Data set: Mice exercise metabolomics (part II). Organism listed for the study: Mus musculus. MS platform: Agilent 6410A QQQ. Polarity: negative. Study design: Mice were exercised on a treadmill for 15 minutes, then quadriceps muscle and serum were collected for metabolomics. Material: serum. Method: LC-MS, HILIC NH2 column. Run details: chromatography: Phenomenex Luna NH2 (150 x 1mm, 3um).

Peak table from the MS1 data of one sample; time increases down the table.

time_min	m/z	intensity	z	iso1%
20.63	274.882	9.9e2	-	-
20.63	365.891	9.5e2	-	-
20.65	335.904	1.7e3	-	-
20.65	635.362	9.5e2	-	-
20.65	230.919	9.0e2	-	-
20.66	257.928	1.9e3	-	-
20.66	311.913	1.5e3	-	-
20.66	339.031	1.0e3	-	-
20.66	318.889	8.0e2	-	-
20.68	488.283	8.9e2	-	-
20.68	268.904	8.5e2	-	-
20.70	997.015	1.6e3	-	-
20.70	806.991	9.9e2	-	-
20.70	250.984	7.8e2	-	-
20.71	173.960	2.3e3	-	-
20.71	198.956	1.0e3	-	-
20.71	370.871	9.3e2	-	-
20.71	331.923	9.0e2	-	-
20.71	426.023	8.8e2	-	-
20.73	289.914	1.2e3	-	-
20.75	314.909	2.0e3	-	-
20.75	156.949	1.3e3	-	-
20.75	260.924	1.1e3	-	-
20.75	221.849	8.3e2	-	-
20.75	290.908	8.3e2	-	-
20.75	329.927	8.1e2	-	-
20.75	518.851	7.9e2	-	-
20.75	470.256	7.9e2	-	-
20.76	395.871	7.6e2	-	-
20.78	194.910	1.7e3	-	-
20.78	366.891	1.6e3	-	-
20.78	332.922	1.3e3	-	-
20.80	335.908	1.3e3	-	-
20.80	276.939	1.1e3	-	-
20.80	397.873	1.0e3	-	-
20.80	155.951	1.0e3	-	-
20.80	115.080	8.7e2	-	-
20.80	505.277	7.7e2	-	-
20.81	299.826	1.4e3	-	-
20.81	1040.039	1.1e3	-	-
20.83	255.825	1.7e3	-	-
20.83	194.914	1.5e3	-	-
20.83	442.870	1.2e3	-	-
20.83	195.039	7.7e2	-	-
20.85	257.821	2.0e3	-	-
20.85	297.827	2.0e3	-	-
20.85	313.910	1.2e3	-	-
20.85	193.057	9.8e2	-	-
20.85	880.023	9.7e2	-	-
20.86	272.888	1.2e3	-	-
20.86	290.910	9.0e2	-	-
20.88	380.911	8.6e2	-	-
20.95	134.900	1.0e3	-	-
21.01	380.909	8.6e2	-	-
21.03	197.810	2.1e3	-	-
21.03	257.928	1.7e3	-	-
21.03	958.973	1.4e3	-	-
21.03	274.883	1.1e3	-	-
21.03	705.993	8.3e2	-	-
21.03	318.890	7.5e2	-	-
21.05	194.913	1.5e3	-	-
21.05	157.126	1.4e3	-	-
21.05	211.934	8.4e2	-	-
21.05	352.859	8.2e2	-	-
21.06	208.077	1.3e3	-	-
21.06	329.928	8.7e2	-	-
21.06	339.037	7.4e2	-	-
21.08	257.822	1.8e3	-	-
21.08	261.061	1.4e3	-	-
21.08	260.922	8.5e2	-	-
21.08	177.044	7.4e2	-	-
21.10	268.905	9.7e2	-	-
21.10	635.359	8.9e2	-	-
21.11	366.891	1.8e3	-	-
21.11	397.868	9.2e2	-	-
21.11	331.926	8.8e2	-	-
21.11	290.912	8.8e2	-	-
21.11	195.037	8.3e2	-	-
21.13	219.851	1.5e3	-	-
21.13	289.917	1.2e3	-	-
21.13	461.274	1.2e3	-	-
21.13	143.113	9.8e2	-	-
21.13	212.936	8.0e2	-	-
21.15	406.550	8.2e2	-	-
21.16	487.286	2.1e3	-	-
21.16	176.048	1.5e3	-	-
21.18	255.827	1.8e3	-	-
21.18	160.845	1.6e3	-	-
21.20	197.816	1.9e3	-	-
21.20	209.075	7.9e2	-	-
21.20	534.817	7.5e2	-	-
21.21	194.912	1.2e3	-	-
21.21	398.866	9.3e2	-	-
21.21	352.865	8.5e2	-	-
21.21	209.068	8.5e2	-	-
21.23	276.941	9.9e2	-	-
21.23	444.243	9.0e2	-	-
21.23	333.803	7.4e2	-	-
21.23	186.981	7.2e2	-	-
21.25	211.936	1.1e3	-	-
21.25	325.025	1.0e3	-	-
21.25	171.144	9.4e2	-	-
21.25	230.923	7.2e2	-	-
21.26	197.043	7.5e2	-	-
21.28	214.919	2.2e3	-	-
21.28	157.129	1.4e3	-	-
21.28	260.926	1.3e3	-	-
21.30	174.960	2.1e3	-	-
21.30	160.848	1.8e3	-	-
21.30	276.935	1.1e3	-	-
21.31	297.826	1.9e3	-	-
21.31	440.876	1.6e3	-	-
21.31	289.913	1.1e3	-	-
21.31	335.801	7.4e2	-	-
21.33	285.100	1.4e3	-	-
21.33	156.949	1.1e3	-	-
21.35	290.909	9.8e2	-	-
21.35	395.874	8.6e2	-	-
21.36	503.280	1.6e3	-	-
21.36	176.051	1.4e3	-	-
21.36	155.950	1.4e3	-	-
21.38	331.922	1.1e3	-	-
21.38	325.023	1.0e3	-	-
21.38	59.017	8.9e2	-	-
21.40	329.926	9.4e2	-	-
21.40	318.891	8.9e2	-	-
21.43	314.909	2.3e3	-	-
21.43	257.928	2.3e3	-	-
21.43	171.142	9.0e2	-	-
21.45	338.900	1.5e3	-	-
21.45	176.047	1.5e3	-	-
21.45	331.925	8.9e2	-	-
21.45	370.876	8.4e2	-	-
21.45	365.890	8.2e2	-	-
21.46	338.904	1.5e3	-	-
21.46	339.035	8.3e2	-	-
21.46	442.875	7.6e2	-	-
21.48	257.825	1.6e3	-	-
21.48	221.846	8.5e2	-	-
21.50	249.041	2.0e3	-	-
21.50	489.280	1.2e3	-	-
21.50	380.905	8.4e2	-	-
21.51	255.824	1.7e3	-	-
21.51	433.299	1.4e3	-	-
21.51	274.883	1.1e3	-	-
21.51	193.059	1.1e3	-	-
21.51	370.871	1.0e3	-	-
21.53	461.269	1.0e3	-	-
21.53	290.907	9.7e2	-	-
21.53	134.896	8.6e2	-	-
21.53	439.877	8.5e2	-	-
21.53	505.275	7.3e2	-	-
21.55	477.267	1.1e3	-	-
21.55	208.074	1.0e3	-	-
21.55	193.056	9.0e2	-	-
21.55	212.933	8.9e2	-	-
21.55	365.895	7.6e2	-	-
21.56	186.976	8.6e2	-	-
21.56	171.140	7.7e2	-	-
21.58	157.126	1.6e3	-	-
21.58	461.277	8.5e2	-	-
21.60	143.111	1.0e3	-	-
21.61	521.010	1.7e3	-	-
21.61	116.967	1.0e3	-	-
21.63	534.811	1.2e3	-	-
21.63	171.142	1.1e3	-	-
21.65	474.846	2.2e3	-	-
21.65	259.924	1.6e3	-	-
21.65	285.102	1.6e3	-	-
21.65	380.911	8.9e2	-	-
21.66	194.913	1.9e3	-	-
21.68	255.828	2.0e3	-	-
21.68	176.050	1.6e3	-	-
21.68	440.878	1.5e3	-	-
21.68	283.271	1.4e3	-	-
21.68	256.241	7.9e2	-	-
21.68	442.869	7.7e2	-	-
21.70	248.975	1.2e3	-	-
21.71	197.043	7.3e2	-	-
21.73	456.833	9.7e2	1	32
21.73	253.025	8.1e2	-	-
21.75	186.976	1.1e3	-	-
21.75	230.918	7.5e2	-	-
21.76	197.812	2.0e3	-	-
21.76	311.914	1.9e3	-	-
21.76	366.896	1.4e3	-	-
21.76	398.867	8.5e2	-	-
21.76	263.059	8.0e2	-	-
21.78	257.928	2.2e3	-	-
21.78	314.907	2.1e3	-	-
21.80	335.907	2.1e3	-	-
21.80	299.823	1.5e3	-	-
21.80	285.099	1.2e3	-	-
21.80	395.869	1.0e3	-	-
21.80	333.806	7.4e2	-	-
21.81	1040.039	1.1e3	-	-
21.85	248.048	7.5e2	-	-
21.86	253.025	8.4e2	-	-
21.91	208.078	1.0e3	-	-
21.91	880.026	9.2e2	-	-
21.91	477.271	7.6e2	-	-
21.93	157.129	1.2e3	-	-
21.93	433.299	9.6e2	-	-
21.93	116.968	9.5e2	-	-
21.93	412.830	7.8e2	-	-
21.93	293.893	7.7e2	-	-
21.93	173.083	7.3e2	-	-
21.95	196.907	1.5e3	-	-
21.95	155.951	1.2e3	-	-
21.95	289.912	1.1e3	-	-
21.95	370.873	1.0e3	-	-
21.95	442.874	7.9e2	-	-
21.96	257.825	1.6e3	-	-
21.98	372.971	7.3e2	-	-
22.00	197.813	1.8e3	-	-
22.00	162.841	1.4e3	-	-
22.00	329.925	1.2e3	-	-
22.00	211.934	1.2e3	-	-
22.00	208.074	1.0e3	-	-
22.00	365.890	8.3e2	-	-
22.01	177.043	9.2e2	-	-
22.01	350.860	7.2e2	-	-
22.03	261.061	1.7e3	-	-
22.03	257.822	1.5e3	-	-
22.03	209.073	9.1e2	-	-
22.03	318.892	8.1e2	-	-
22.06	249.041	2.1e3	-	-
22.06	157.126	1.9e3	-	-
22.06	194.909	1.3e3	-	-
22.06	219.847	1.3e3	-	-
22.06	221.848	8.7e2	-	-
22.08	439.882	8.0e2	-	-
22.08	461.277	7.3e2	-	-
22.10	313.912	1.6e3	-	-
22.10	160.846	1.5e3	-	-
22.11	274.886	1.4e3	-	-
22.11	325.021	9.4e2	-	-
22.11	263.060	8.2e2	-	-
22.13	221.844	7.4e2	-	-
22.16	256.243	8.5e2	-	-
22.16	372.979	8.2e2	-	-
22.20	257.927	2.2e3	-	-
22.20	297.825	1.7e3	-	-
22.20	255.825	1.3e3	-	-
22.20	193.056	1.2e3	-	-
22.20	331.921	1.1e3	-	-
22.21	208.073	1.0e3	-	-
22.21	293.894	7.2e2	-	-
22.23	209.940	1.8e3	-	-
22.23	211.937	1.0e3	-	-
22.25	285.102	1.8e3	-	-
22.25	143.111	1.0e3	-	-
22.25	186.977	9.2e2	-	-
22.26	366.892	1.6e3	-	-
22.26	219.850	1.3e3	-	-
22.26	380.908	1.2e3	-	-
22.26	489.283	1.2e3	-	-
22.26	248.052	7.6e2	-	-
22.28	325.026	1.1e3	-	-
22.28	489.275	1.0e3	-	-
22.28	380.913	9.0e2	-	-
22.30	338.897	1.8e3	-	-
22.30	198.958	1.2e3	-	-
22.30	156.947	1.2e3	-	-
22.30	318.888	8.9e2	-	-
22.30	294.892	7.4e2	-	-
22.31	197.811	1.8e3	-	-
22.31	59.017	9.6e2	-	-
22.31	199.810	9.5e2	-	-
22.31	534.815	9.0e2	-	-
22.31	253.016	8.8e2	-	-
22.31	230.918	8.5e2	-	-
22.31	441.880	7.7e2	-	-
22.31	174.064	7.5e2	-	-
22.33	191.023	1.6e3	-	-
22.33	518.848	1.0e3	-	-
22.33	209.065	8.0e2	-	-
22.35	259.925	2.1e3	-	-
22.35	297.829	1.7e3	-	-
22.35	176.047	1.6e3	-	-
22.38	474.843	2.0e3	-	-
22.38	352.861	1.3e3	-	-
22.38	248.978	1.2e3	-	-
22.38	199.808	1.1e3	-	-
22.40	194.914	1.3e3	-	-
22.40	290.910	9.9e2	-	-
22.40	221.843	7.7e2	-	-
22.41	260.923	1.3e3	-	-
22.41	395.874	1.1e3	-	-
22.41	372.976	8.0e2	-	-
22.43	283.269	1.8e3	-	-
22.43	442.023	1.7e3	-	-
22.43	370.871	9.7e2	-	-
22.43	578.818	8.3e2	-	-
22.45	543.966	2.1e3	-	-
22.48	474.848	2.0e3	-	-
22.48	156.950	1.3e3	-	-
22.48	274.887	1.1e3	-	-
22.50	414.878	1.5e3	1	26
22.50	134.897	8.1e2	-	-
22.51	338.903	1.6e3	-	-
22.51	162.843	1.4e3	-	-
22.51	372.972	9.7e2	-	-
22.53	197.813	1.8e3	-	-
22.53	191.023	1.4e3	-	-
22.53	276.935	1.3e3	-	-
22.53	219.850	1.2e3	-	-
22.53	143.111	7.8e2	-	-
22.56	297.825	1.5e3	-	-
22.56	257.824	1.4e3	-	-
22.56	372.978	8.5e2	-	-
22.56	461.273	7.8e2	-	-
22.58	193.058	1.1e3	-	-
22.58	115.081	8.1e2	-	-
22.58	500.843	7.5e2	-	-
22.60	197.816	1.6e3	-	-
22.60	261.062	1.5e3	-	-
22.61	395.870	1.0e3	-	-
22.61	171.143	8.5e2	-	-
22.63	332.921	1.9e3	-	-
22.63	211.936	9.7e2	-	-
22.63	285.056	8.2e2	-	-
22.63	339.036	7.4e2	-	-
22.65	209.939	2.3e3	-	-
22.65	260.929	1.0e3	-	-
22.65	370.877	7.9e2	-	-
22.65	365.892	7.8e2	-	-
22.66	194.911	1.2e3	-	-
22.66	208.074	1.2e3	-	-
22.68	191.025	1.2e3	-	-
22.68	174.065	9.8e2	-	-
22.68	248.979	9.8e2	-	-
22.68	352.865	8.7e2	-	-
22.70	155.951	1.7e3	-	-
22.70	297.829	1.7e3	-	-
22.70	157.128	1.5e3	-	-
22.70	186.978	1.3e3	-	-
22.70	193.061	9.8e2	-	-
22.70	230.922	8.9e2	-	-
22.70	456.836	8.6e2	-	-
22.70	263.060	8.1e2	-	-
22.71	214.919	1.9e3	-	-
22.71	249.044	1.9e3	-	-
22.76	248.048	9.1e2	-	-
22.78	329.930	9.5e2	-	-
22.80	338.903	1.6e3	-	-
22.80	276.940	1.3e3	-	-
22.81	195.816	1.3e3	-	-
22.81	219.847	8.4e2	-	-
22.81	116.966	8.1e2	-	-
22.83	208.078	1.3e3	-	-
22.83	198.962	1.0e3	-	-
22.83	221.848	7.9e2	-	-
22.85	272.890	1.6e3	-	-
22.85	442.873	1.2e3	-	-
22.85	162.846	1.1e3	-	-
22.85	256.243	7.3e2	-	-
22.86	221.845	7.3e2	-	-
22.88	283.267	1.6e3	-	-
22.88	191.025	1.3e3	-	-
22.88	255.829	1.2e3	-	-
22.88	325.020	8.8e2	-	-
22.88	230.925	8.5e2	-	-
22.90	314.913	2.1e3	-	-
22.90	261.060	1.4e3	-	-
22.91	260.928	1.3e3	-	-
22.91	518.853	1.3e3	-	-
22.93	338.901	1.9e3	-	-
22.93	177.047	8.8e2	-	-
22.95	214.921	2.0e3	-	-
22.95	155.952	1.7e3	-	-
22.95	439.880	1.0e3	-	-
22.95	289.917	9.3e2	-	-
22.95	193.063	8.6e2	-	-
22.96	272.887	1.3e3	-	-
22.96	325.027	1.1e3	-	-
22.96	230.920	1.1e3	-	-
22.96	380.913	9.4e2	1	39
22.98	176.053	1.8e3	-	-
22.98	157.131	1.2e3	-	-
22.98	477.266	8.0e2	-	-
23.00	311.917	1.7e3	-	-
23.00	313.911	1.6e3	-	-
23.00	195.814	1.3e3	-	-
23.00	274.885	1.2e3	-	-
23.00	441.879	8.2e2	-	-
23.01	156.952	1.2e3	-	-
23.01	160.850	1.0e3	-	-
23.03	214.919	2.3e3	-	-
23.03	196.908	1.6e3	-	-
23.03	198.958	1.2e3	-	-
23.05	297.831	1.5e3	-	-
23.05	285.104	1.5e3	-	-
23.05	290.911	9.4e2	-	-
23.05	116.970	8.1e2	-	-
23.05	171.145	7.5e2	-	-
23.06	176.049	1.6e3	-	-
23.06	329.927	1.2e3	-	-
23.06	372.977	7.8e2	-	-
23.08	259.925	1.9e3	-	-
